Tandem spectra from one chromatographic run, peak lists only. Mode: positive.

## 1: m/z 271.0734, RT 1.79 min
81.0309; 266
84.0801; 64
85.0284; 69
86.0956; 169
110.0746; 92
116.0722; 181
124.0910; 74
140.0175; 999
148.9983; 74
156.0824; 69
157.0824; 77
159.0791; 66
165.0220; 84
166.0605; 74
166.1300; 79
175.1244; 59
181.0714; 95
182.0280; 588
183.0336; 153
189.0665; 66
192.0536; 59
193.1946; 97
202.0408; 64
208.0439; 301
225.0704; 245
227.1124; 125
229.0427; 89
230.1210; 95
231.1239; 204
233.0547; 64
236.1278; 69
243.0513; 77
251.0353; 87
253.1341; 74
254.0444; 143
271.0728; 330

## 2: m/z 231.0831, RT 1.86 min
85.0282; 81
87.1011; 7
129.0971; 7
142.1059; 12
153.9785; 8
159.0902; 144
160.0921; 11
168.1741; 13
173.0850; 17
195.0696; 11
196.0068; 6
199.9185; 14
204.0682; 22
209.0699; 13
209.1003; 7
212.1055; 9
214.0212; 7
214.0963; 9
215.0783; 8
222.0919; 7
223.0647; 11
229.1268; 11
231.0836; 999

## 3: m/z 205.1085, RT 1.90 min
84.0801; 278
91.0494; 46
96.0450; 32
103.0484; 41
113.0794; 59
120.0814; 999
121.0828; 63
129.1036; 115
130.0894; 181
142.0675; 39
144.0621; 31
147.1100; 102
174.0358; 32
185.1148; 36
196.1031; 35
205.1069; 185

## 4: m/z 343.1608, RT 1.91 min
88.0415; 84
124.0741; 41
133.0612; 781
134.0672; 38
135.0659; 59
135.0960; 40
138.0987; 66
139.1258; 48
141.1012; 530
142.1070; 59
143.0493; 40
156.0138; 40
157.9909; 46
166.0432; 41
169.0491; 41
169.0953; 248
170.1028; 132
192.1022; 40
196.0595; 50
211.1090; 999
212.1085; 112
235.0054; 43
239.0081; 41
241.0503; 81
245.0429; 51
278.0116; 69
279.0947; 63
295.1847; 69
300.1098; 58
324.1494; 63
324.1741; 54
325.1444; 45
326.1388; 195
341.1157; 40
341.1788; 135
343.1581; 188

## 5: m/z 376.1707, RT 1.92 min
86.0964; 382
87.1001; 57
107.0366; 57
124.9630; 60
130.0513; 119
130.0883; 52
148.0601; 482
156.1016; 93
178.0897; 50
183.1138; 88
195.1163; 57
199.1170; 78
201.1228; 999
202.1269; 197
214.1084; 183
215.1360; 97
216.1217; 358
217.0644; 55
229.1169; 648
230.1253; 232
244.1294; 50
245.1294; 59
250.2121; 59
264.0674; 59
281.1593; 55
293.1545; 73
312.0349; 59
337.1338; 76
338.1391; 74
340.1965; 62
341.1739; 185
357.1930; 55
358.1592; 86
359.1751; 133
374.1755; 74
376.1677; 603

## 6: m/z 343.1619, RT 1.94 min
82.0670; 45
85.0422; 75
86.0944; 81
87.0535; 148
88.0384; 38
95.0507; 42
98.0968; 38
113.0387; 38
113.1071; 45
130.0902; 50
133.0601; 999
137.0695; 36
141.1049; 322
142.1062; 52
151.0347; 68
153.9845; 68
155.0814; 39
155.1151; 52
169.0513; 45
169.0974; 298
173.0463; 39
180.1071; 36
188.0236; 65
200.1073; 47
211.0695; 42
211.1080; 975
212.1106; 121
271.0705; 68
288.1592; 45
297.1444; 64
298.1581; 59
325.1461; 95
325.9995; 42
326.1382; 139
327.1352; 46
343.1626; 290

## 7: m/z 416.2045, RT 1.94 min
126.0905; 90
144.1016; 42
154.0880; 123
223.1429; 197
224.1490; 42
235.0826; 44
245.1152; 96
252.8540; 31
255.1117; 33
381.0261; 31
397.0900; 33
398.1921; 999
399.1956; 216
416.2048; 197

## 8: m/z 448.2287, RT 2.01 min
116.0725; 100
150.0940; 169
164.1060; 89
170.0789; 163
180.1029; 151
182.1154; 63
187.1079; 127
188.0989; 74
198.1023; 119
216.1233; 392
217.1245; 81
221.1292; 115
223.1448; 139
234.1305; 77
249.1226; 136
251.1357; 59
259.1659; 63
265.1148; 57
269.1467; 217
279.1323; 106
297.1453; 77
315.1514; 103
343.1670; 98
361.1643; 65
364.1873; 999
365.1868; 121
376.1783; 57
394.1981; 243
395.2035; 104
412.2094; 238
413.2112; 133
430.2236; 344
446.1696; 66
446.2140; 97
446.2655; 59
448.2307; 555

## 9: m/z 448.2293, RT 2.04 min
116.0716; 226
129.1046; 83
150.0933; 118
151.0950; 122
170.0790; 225
180.1015; 143
188.0913; 170
198.1145; 201
216.1241; 999
217.1283; 202
221.1289; 290
223.1514; 147
229.0826; 97
234.1340; 216
242.1946; 106
249.1209; 235
251.1389; 98
265.1183; 146
269.1499; 170
279.1352; 213
280.1433; 128
287.1558; 100
288.1608; 80
289.1309; 83
297.1460; 240
313.1464; 137
315.1552; 149
342.1678; 113
355.1871; 82
364.1863; 931
365.1882; 317
394.1987; 125
412.2035; 263
430.2208; 559
446.2127; 158
448.2312; 451

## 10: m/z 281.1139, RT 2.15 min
116.0702; 51
118.0659; 34
120.0802; 999
121.0857; 99
122.0721; 36
123.0894; 47
136.0775; 87
147.0473; 33
148.0771; 38
149.0611; 31
166.0882; 490
167.0908; 88
169.0984; 90
183.1107; 53
189.1015; 42
192.0609; 30
219.0936; 40
235.1073; 595
236.1133; 121
246.9657; 30
262.0962; 33
263.0978; 53
279.1299; 54
281.1120; 792

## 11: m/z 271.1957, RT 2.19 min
98.0602; 44
138.1289; 41
141.1014; 40
166.1234; 82
183.1496; 343
184.1535; 36
211.1438; 999
212.1471; 123
253.1678; 131
271.1961; 333

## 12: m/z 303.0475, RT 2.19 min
86.0995; 38
102.0905; 72
109.0540; 51
111.1024; 36
120.0142; 55
122.0273; 101
127.0397; 37
140.0167; 539
142.0303; 104
171.9637; 45
171.9878; 775
172.9936; 126
173.9823; 45
175.0858; 45
182.0252; 57
184.0425; 804
185.0471; 236
190.1255; 41
200.1081; 59
207.1125; 47
213.9992; 886
215.0048; 140
217.1309; 149
222.0760; 36
244.1437; 51
245.1258; 174
257.0436; 500
258.0548; 41
261.0396; 45
263.1509; 53
272.1860; 41
285.0394; 54
285.1815; 206
301.1642; 40
303.0494; 999

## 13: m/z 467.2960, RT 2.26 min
116.0710; 254
133.0624; 50
197.1306; 63
229.1551; 999
230.0823; 35
230.1584; 149
241.0316; 34
248.0894; 30
286.1181; 36
377.1353; 41
465.1435; 60

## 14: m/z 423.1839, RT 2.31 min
261.1305; 512
262.1364; 79
423.1828; 999

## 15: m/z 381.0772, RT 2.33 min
86.0944; 109
99.0922; 324
100.0729; 90
106.0666; 132
108.0457; 116
115.0848; 165
140.0178; 239
149.0005; 125
160.0896; 111
166.0329; 333
167.0346; 116
181.0986; 97
186.0248; 144
193.0944; 184
195.1130; 156
196.0591; 111
199.0235; 319
205.0469; 265
208.0426; 999
213.1208; 130
221.1389; 94
227.9975; 111
239.0184; 120
248.1439; 184
295.0717; 116
306.1654; 94
317.1746; 137
318.1569; 125
319.1727; 123
335.1703; 94
336.0830; 102
337.0830; 310
338.0821; 123
363.1819; 102
379.1600; 92
381.0783; 663

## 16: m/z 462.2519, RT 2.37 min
89.0603; 125
133.0873; 99
177.1132; 44
283.1747; 999
284.1747; 86
305.1591; 42
378.1997; 48
462.2509; 131

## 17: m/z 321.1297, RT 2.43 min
245.0918; 55
261.1279; 47
319.1362; 999
321.1313; 251

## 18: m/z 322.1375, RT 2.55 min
84.0824; 42
120.0849; 41
130.0837; 74
131.0897; 17
132.0680; 16
132.0835; 23
138.0350; 16
143.0424; 22
146.0625; 66
158.0703; 19
159.0899; 30
166.0838; 39
172.1019; 16
178.0861; 24
179.0852; 25
188.0706; 145
189.0784; 27
205.0979; 36
206.0998; 17
211.1366; 27
211.7755; 18
220.0686; 20
229.1040; 18
247.9811; 18
251.1025; 93
252.1078; 18
258.1360; 18
274.1250; 29
275.1209; 17
277.1623; 24
305.1644; 23
314.1299; 17
317.0912; 16
320.1233; 161
320.1656; 29
322.1380; 999

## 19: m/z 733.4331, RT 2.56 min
164.1079; 49
196.1331; 30
212.1278; 51
230.1391; 142
245.1861; 61
323.1970; 329
324.2002; 54
353.2076; 70
371.2178; 345
372.2209; 73
389.2288; 203
390.2318; 41
407.2388; 999
408.2417; 225
409.2439; 30

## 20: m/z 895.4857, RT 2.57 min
196.1340; 123
210.1122; 38
230.1388; 55
245.1867; 136
323.1969; 624
324.2008; 112
353.2074; 112
371.2183; 130
389.2293; 113
407.2396; 32
533.2714; 247
534.2723; 64
551.2811; 146
552.2847; 43
569.2913; 999
570.2954; 282
571.2999; 69

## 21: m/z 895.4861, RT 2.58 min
164.1083; 39
196.1339; 120
230.1391; 44
245.1859; 118
323.1972; 575
324.1998; 95
353.2078; 120
371.2184; 118
372.2206; 34
389.2294; 110
533.2708; 214
534.2739; 66
551.2821; 140
552.2853; 40
569.2914; 999
570.2953; 297
571.2991; 49

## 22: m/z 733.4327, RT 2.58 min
164.1079; 47
196.1332; 51
210.1118; 34
212.1278; 62
230.1393; 176
245.1863; 95
323.1967; 441
324.2002; 77
353.2076; 82
371.2180; 540
372.2207; 115
389.2288; 291
390.2323; 61
407.2388; 999
408.2422; 195
409.2449; 37

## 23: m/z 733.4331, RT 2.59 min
164.1077; 32
196.1332; 49
212.1279; 52
230.1383; 140
245.1872; 71
323.1970; 330
324.2010; 52
353.2072; 65
371.2182; 386
372.2209; 69
389.2292; 196
390.2324; 45
407.2394; 999
408.2422; 211
409.2442; 43

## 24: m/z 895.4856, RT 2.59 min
164.1071; 34
196.1339; 100
230.1386; 56
245.1869; 129
323.1973; 610
324.2001; 118
353.2067; 132
371.2193; 130
389.2296; 112
533.2704; 258
534.2753; 66
551.2818; 178
552.2867; 50
569.2928; 999
570.1865; 44
570.2959; 276
571.2954; 61

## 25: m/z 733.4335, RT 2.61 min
164.1077; 37
196.1330; 37
212.1294; 46
230.1392; 127
245.1850; 62
323.1973; 347
324.2006; 68
353.2088; 52
371.2192; 359
372.2227; 83
389.2290; 249
390.2302; 39
407.2389; 999
408.2434; 199

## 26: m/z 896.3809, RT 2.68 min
160.0431; 35
174.0589; 109
175.0869; 55
189.0690; 34
191.0851; 57
220.1085; 52
248.1032; 36
259.0717; 35
264.0984; 97
279.1169; 37
292.0934; 68
307.1117; 131
324.1384; 474
325.1412; 81
333.0910; 127
350.1176; 86
368.1284; 39
371.2275; 75
438.1806; 37
482.1709; 128
508.1494; 46
526.1605; 999
527.1629; 276
528.1606; 91

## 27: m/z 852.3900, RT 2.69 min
174.0588; 87
175.0876; 40
191.0850; 46
220.1085; 44
248.1034; 40
307.1107; 104
324.1377; 440
325.1404; 65
350.1182; 80
438.1794; 42
482.1707; 999
483.1732; 258
484.1714; 78

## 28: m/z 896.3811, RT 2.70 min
160.0435; 31
174.0587; 92
175.0872; 48
191.0852; 56
220.1083; 43
248.1033; 37
264.0982; 83
279.1166; 31
292.0930; 62
307.1114; 108
324.1379; 415
325.1418; 78
333.0906; 112
350.1161; 74
368.1286; 32
371.2270; 72
438.1817; 34
482.1701; 112
508.1506; 34
526.1608; 999
527.1630; 263
528.1613; 86

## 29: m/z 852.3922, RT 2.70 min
174.0589; 80
191.0859; 60
220.1083; 45
248.1027; 43
264.0970; 31
307.1113; 87
324.1376; 403
325.1402; 67
350.1162; 67
438.1813; 40
482.1704; 999
483.1725; 261
484.1684; 67

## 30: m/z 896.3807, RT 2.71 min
160.0429; 36
174.0589; 71
175.0867; 49
191.0853; 50
220.1085; 43
248.1032; 39
259.0726; 31
264.0985; 91
279.1165; 31
292.0937; 64
307.1110; 86
324.1380; 366
325.1403; 75
333.0902; 126
350.1171; 73
371.2280; 75
482.1707; 102
525.1769; 72
526.1603; 999
527.1635; 258
528.1617; 91

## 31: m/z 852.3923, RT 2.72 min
174.0591; 82
175.0866; 33
191.0839; 34
220.1093; 38
248.1037; 47
264.0985; 31
279.1167; 30
307.1123; 103
324.1385; 412
325.1414; 69
350.1180; 77
438.1821; 56
482.1707; 999
483.1739; 259
484.1718; 75

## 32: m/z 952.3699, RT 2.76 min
99.0922; 35
106.0638; 41
117.1028; 47
175.0848; 39
191.0852; 41
248.1387; 73
276.1331; 89
292.1296; 33
307.1124; 88
308.1140; 31
324.1368; 418
325.1393; 89
333.0920; 57
438.2182; 35
466.2117; 123
482.1673; 40
510.2014; 57
554.1912; 999
555.1973; 309
556.1922; 111

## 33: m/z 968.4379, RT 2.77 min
99.0921; 36
106.0656; 54
117.1021; 39
174.0581; 76
175.0874; 43
248.1398; 112
276.1344; 129
307.1109; 107
320.1252; 30
324.1378; 478
325.1402; 87
333.0893; 47
350.1170; 64
415.2523; 52
438.2165; 69
466.2114; 97
482.2075; 30
492.1924; 39
510.1994; 50
553.2062; 47
554.1916; 999
555.1949; 277
556.1934; 87

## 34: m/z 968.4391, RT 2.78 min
106.0652; 31
174.0592; 44
248.1390; 63
276.1347; 86
307.1122; 63
324.1380; 292
325.1407; 53
333.0909; 39
350.1167; 38
415.2547; 47
438.2171; 43
466.2118; 69
510.2011; 46
553.2063; 79
554.1918; 999
555.1951; 270
556.1923; 84

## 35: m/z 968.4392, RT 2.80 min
106.0655; 34
174.0588; 38
248.1393; 61
276.1352; 83
307.1113; 61
324.1382; 265
325.1404; 48
333.0911; 43
350.1176; 33
415.2545; 51
438.2148; 40
466.2126; 76
492.1909; 31
510.2015; 52
552.1763; 33
553.2072; 135
554.1918; 999
555.1947; 263
556.1939; 91

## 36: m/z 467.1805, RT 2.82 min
189.0439; 34
207.0544; 51
233.0707; 51
277.1004; 31
349.1856; 43
365.1444; 33
380.1135; 33
407.1891; 169
408.1920; 41
465.1945; 999
467.1815; 700

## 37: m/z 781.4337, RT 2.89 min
89.0605; 46
133.0865; 60
177.1114; 35
178.0873; 69
224.0922; 999
225.0959; 158
323.1594; 562
324.1627; 104
459.2812; 825
460.2822; 155
461.2895; 46

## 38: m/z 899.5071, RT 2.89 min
164.1066; 62
212.1277; 41
213.1294; 63
230.1421; 57
244.0936; 40
248.1529; 40
279.1692; 65
357.1822; 326
358.1868; 62
359.2000; 31
387.1892; 86
405.2044; 490
406.2074; 118
423.2147; 260
424.2193; 67
438.2314; 49
439.2422; 34
440.2038; 43
441.2253; 999
442.2267; 271
443.2122; 76
444.1979; 34
459.2837; 104

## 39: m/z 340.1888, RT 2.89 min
84.0462; 33
85.0430; 45
86.0961; 148
116.0715; 999
117.0715; 97
129.0640; 94
135.0369; 45
142.1037; 43
144.0895; 38
152.9945; 38
169.0975; 38
170.1352; 40
181.0897; 38
197.1267; 360
225.1254; 85
229.1546; 33
266.1450; 48
316.1693; 32
318.1476; 47

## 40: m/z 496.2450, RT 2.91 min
437.2365; 490
438.2405; 100
496.2444; 999

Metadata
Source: Homo sapiens
Instrument: maXis impact HD
Method: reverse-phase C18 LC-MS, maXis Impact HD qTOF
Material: stool (fecal swab)
Extract: 90% ethanol-water
Project: American Gut Phase 1 - Metabolomics
Keywords: human, stool, fecal, metabolome
MassIVE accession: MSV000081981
